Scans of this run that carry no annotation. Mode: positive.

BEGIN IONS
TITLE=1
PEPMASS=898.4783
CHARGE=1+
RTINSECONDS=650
398.141 77
412.158 72
416.152 26
470.199 81
484.215 72
487.202 33
488.209 58
501.218 28
502.225 55
683.298 27
827.429 83
828.432 26
855.459 30
898.478 100
END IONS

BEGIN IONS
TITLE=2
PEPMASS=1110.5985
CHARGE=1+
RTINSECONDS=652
412.157 66
465.132 78
466.135 29
484.214 39
501.217 64
502.222 38
609.260 100
610.263 43
680.310 91
681.313 48
894.483 41
895.485 40
912.494 50
913.496 42
END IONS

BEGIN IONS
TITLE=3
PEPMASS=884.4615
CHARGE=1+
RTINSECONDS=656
398.142 61
412.160 29
470.198 71
472.264 100
473.267 25
484.214 29
487.202 30
488.209 56
511.225 43
811.482 61
812.493 39
813.404 73
814.409 28
841.442 37
END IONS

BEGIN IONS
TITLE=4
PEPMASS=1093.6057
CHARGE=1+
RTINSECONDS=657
309.279 30
412.157 33
438.143 64
448.127 29
465.132 69
484.215 28
607.246 35
609.261 55
680.310 73
681.317 27
878.487 77
879.488 30
896.498 100
897.501 40
END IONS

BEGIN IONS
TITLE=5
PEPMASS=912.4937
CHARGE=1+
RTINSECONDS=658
410.141 24
412.157 92
430.168 32
484.214 100
485.219 19
501.217 47
502.225 76
525.241 23
697.313 19
769.386 17
841.443 68
842.446 22
869.475 25
912.494 83
END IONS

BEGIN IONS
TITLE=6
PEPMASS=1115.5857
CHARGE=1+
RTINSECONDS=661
412.157 23
465.132 13
484.215 17
596.254 15
609.300 24
650.324 11
652.319 10
825.449 45
826.453 11
839.426 11
878.486 10
896.498 100
897.502 27
1115.587 100
END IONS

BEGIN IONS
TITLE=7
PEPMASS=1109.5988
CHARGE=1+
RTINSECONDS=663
412.157 70
430.167 31
440.190 18
465.132 92
483.207 28
484.214 42
501.218 60
502.224 29
609.260 100
610.264 17
637.294 29
680.310 75
894.482 51
912.494 48
END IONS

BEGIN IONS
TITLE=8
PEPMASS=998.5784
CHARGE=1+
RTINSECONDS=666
412.157 44
430.167 13
484.215 47
485.219 13
501.218 19
502.225 34
525.242 22
697.311 15
769.388 11
841.442 41
842.446 23
869.474 12
912.494 100
913.496 46
END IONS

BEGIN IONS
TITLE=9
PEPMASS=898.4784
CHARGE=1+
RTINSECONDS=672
398.141 49
412.158 45
470.199 52
484.214 50
487.202 25
488.209 36
502.224 35
511.226 25
525.241 24
683.298 30
827.429 85
828.433 27
855.459 30
898.478 100
END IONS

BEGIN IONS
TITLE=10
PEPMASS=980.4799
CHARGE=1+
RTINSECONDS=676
410.141 14
412.157 53
430.168 22
484.214 65
501.218 21
502.225 44
525.241 35
697.314 20
769.386 18
841.442 44
869.475 14
912.494 100
913.498 26
980.481 23
END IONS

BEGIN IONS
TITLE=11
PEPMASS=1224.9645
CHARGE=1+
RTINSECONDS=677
282.279 8
306.279 100
307.284 9
324.290 37
383.141 12
439.203 26
495.266 54
496.269 8
551.329 27
552.332 5
607.391 27
608.394 5
663.453 21
664.457 4
END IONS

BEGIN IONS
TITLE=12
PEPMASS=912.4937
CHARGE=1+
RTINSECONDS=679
410.141 22
412.157 88
430.168 31
484.214 100
485.220 17
501.218 33
502.225 75
525.241 23
697.313 15
769.386 16
841.443 51
842.446 18
869.475 19
912.494 59
END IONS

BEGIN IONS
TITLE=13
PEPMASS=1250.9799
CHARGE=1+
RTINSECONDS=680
306.279 100
307.284 9
308.295 28
324.290 36
326.305 11
383.141 14
439.203 29
495.266 62
496.269 9
551.329 33
552.331 5
607.391 29
663.453 24
664.458 5
END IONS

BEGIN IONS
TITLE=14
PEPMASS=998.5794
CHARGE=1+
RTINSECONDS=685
412.157 53
430.168 21
484.215 59
485.218 16
501.217 24
502.225 49
503.228 13
525.242 27
697.315 17
769.384 16
841.444 50
842.444 19
912.495 100
913.498 45
END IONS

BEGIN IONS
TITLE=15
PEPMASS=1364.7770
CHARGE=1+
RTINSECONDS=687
412.157 29
430.167 11
484.214 36
485.219 12
502.225 28
525.243 18
697.313 11
769.385 12
841.442 18
842.445 13
912.493 16
913.497 11
935.482 10
1364.774 100
END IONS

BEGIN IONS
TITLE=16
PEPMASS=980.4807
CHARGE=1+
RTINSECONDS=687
412.157 38
430.167 16
484.215 46
501.218 22
502.225 35
525.242 23
697.313 15
769.386 15
841.443 40
842.449 10
869.476 14
912.494 100
913.497 27
980.484 24
END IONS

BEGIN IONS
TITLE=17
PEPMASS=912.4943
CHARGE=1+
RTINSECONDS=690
410.141 25
412.157 91
430.168 32
484.214 100
485.220 18
501.218 41
502.225 75
525.241 24
697.314 17
769.386 19
841.443 68
842.447 20
869.474 23
912.494 80
END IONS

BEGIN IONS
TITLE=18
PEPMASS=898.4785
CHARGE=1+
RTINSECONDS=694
398.141 55
412.158 54
470.199 62
484.215 60
487.202 28
488.210 43
501.219 27
502.225 42
511.226 33
525.242 35
683.298 30
827.429 86
855.459 31
898.480 100
END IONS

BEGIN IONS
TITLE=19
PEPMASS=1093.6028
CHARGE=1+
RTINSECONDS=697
412.157 33
438.144 35
465.132 60
467.212 33
484.215 31
499.202 28
607.247 38
609.273 25
664.316 30
680.311 37
878.488 92
879.494 27
896.499 100
897.501 28
END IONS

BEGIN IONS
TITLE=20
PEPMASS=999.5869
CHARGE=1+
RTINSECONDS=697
412.157 46
413.160 14
430.167 12
484.214 47
485.218 15
501.219 21
502.224 36
525.241 23
697.314 15
841.443 45
842.446 30
912.494 100
913.498 82
914.495 18
END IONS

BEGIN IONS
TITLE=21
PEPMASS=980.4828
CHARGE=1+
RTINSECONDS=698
412.157 43
430.168 13
484.214 52
501.218 21
502.225 36
525.241 25
697.314 17
769.387 15
841.443 42
842.447 9
869.477 12
912.494 100
913.497 25
980.482 25
END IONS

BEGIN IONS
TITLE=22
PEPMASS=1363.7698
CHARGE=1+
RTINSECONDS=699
236.089 5
412.157 22
430.168 8
484.214 27
501.218 7
502.225 19
525.242 12
697.314 10
769.385 10
841.444 17
869.476 8
912.494 17
935.483 7
1363.767 100
END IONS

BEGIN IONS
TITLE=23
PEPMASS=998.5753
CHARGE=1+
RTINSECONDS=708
412.157 60
430.168 19
484.214 73
485.222 17
501.218 26
502.224 38
525.241 32
697.313 18
769.388 17
841.443 53
842.445 21
869.471 13
912.494 100
913.496 52
END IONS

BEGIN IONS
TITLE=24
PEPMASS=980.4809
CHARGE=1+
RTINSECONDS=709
412.157 53
430.168 20
484.214 67
501.217 23
502.225 46
525.241 31
697.313 17
769.385 16
841.443 44
842.446 13
869.474 15
912.494 100
913.496 29
980.483 24
END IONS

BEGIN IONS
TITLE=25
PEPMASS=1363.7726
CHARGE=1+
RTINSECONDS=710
412.157 27
430.168 10
484.215 32
485.219 11
501.218 10
502.225 26
525.241 16
697.312 11
769.386 11
841.442 20
842.445 14
912.494 25
913.496 15
1363.768 100
END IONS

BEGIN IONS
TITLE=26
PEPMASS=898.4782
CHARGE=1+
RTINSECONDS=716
398.141 57
412.158 56
470.199 61
484.215 60
487.202 30
488.209 39
502.225 39
511.226 29
525.242 28
683.299 30
827.429 91
828.433 30
855.460 33
898.479 100
END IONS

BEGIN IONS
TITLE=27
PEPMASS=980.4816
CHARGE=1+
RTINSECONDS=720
410.141 11
412.157 47
430.168 16
484.215 53
501.218 21
502.225 37
525.242 23
697.314 14
769.386 13
841.444 40
869.475 12
912.494 100
913.498 25
980.483 24
END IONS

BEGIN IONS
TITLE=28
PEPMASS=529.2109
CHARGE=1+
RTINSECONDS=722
270.041 19
288.052 18
341.092 54
412.158 97
426.132 25
444.147 21
453.185 23
458.161 100
471.172 25
482.199 16
483.208 43
499.189 20
515.196 18
529.212 63
END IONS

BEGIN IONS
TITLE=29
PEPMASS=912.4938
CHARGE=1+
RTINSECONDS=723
410.141 23
412.157 94
430.168 29
484.215 100
485.220 17
501.218 39
502.225 70
525.242 19
697.314 18
769.386 17
841.443 62
842.446 19
869.475 22
912.494 70
END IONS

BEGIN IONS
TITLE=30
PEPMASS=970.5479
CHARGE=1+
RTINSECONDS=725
410.141 12
412.157 49
430.168 17
484.214 57
501.218 28
502.225 39
525.241 23
697.313 16
769.386 13
841.443 50
842.446 15
869.475 15
912.494 100
913.497 35
END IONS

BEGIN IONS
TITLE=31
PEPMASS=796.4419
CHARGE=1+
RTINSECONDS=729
167.036 6
171.031 6
184.074 11
198.043 7
228.941 8
264.269 11
291.161 8
293.980 6
306.988 7
321.004 10
335.019 7
380.207 7
473.160 100
474.161 14
END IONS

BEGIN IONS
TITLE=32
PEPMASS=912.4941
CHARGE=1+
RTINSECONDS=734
410.141 24
412.157 87
430.168 31
484.214 100
485.219 21
501.217 42
502.225 71
525.241 34
697.314 27
769.385 20
841.443 74
842.447 26
869.475 29
912.494 81
END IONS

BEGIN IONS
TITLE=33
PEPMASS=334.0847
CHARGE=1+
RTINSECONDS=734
158.974 8
176.985 4
181.990 2
252.031 6
270.042 58
271.045 4
287.056 3
288.053 63
289.056 5
292.062 2
293.058 100
294.062 9
311.069 27
334.085 46
END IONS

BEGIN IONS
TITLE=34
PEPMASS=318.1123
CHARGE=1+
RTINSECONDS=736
198.854 7
226.849 7
244.860 38
254.070 10
254.844 41
271.858 10
272.081 100
272.855 100
277.087 6
277.860 16
290.091 29
295.096 31
295.870 35
318.113 8
END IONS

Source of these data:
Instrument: Q Exactive
Study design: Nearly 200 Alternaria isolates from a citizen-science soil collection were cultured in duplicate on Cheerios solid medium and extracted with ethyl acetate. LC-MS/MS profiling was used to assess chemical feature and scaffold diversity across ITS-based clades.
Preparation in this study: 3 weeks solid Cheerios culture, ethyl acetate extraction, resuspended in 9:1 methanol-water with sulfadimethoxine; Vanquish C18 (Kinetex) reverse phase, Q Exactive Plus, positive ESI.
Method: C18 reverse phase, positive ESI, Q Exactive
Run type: pooled QC
Study: Chemical and Genetic Fungal Diversity
Repository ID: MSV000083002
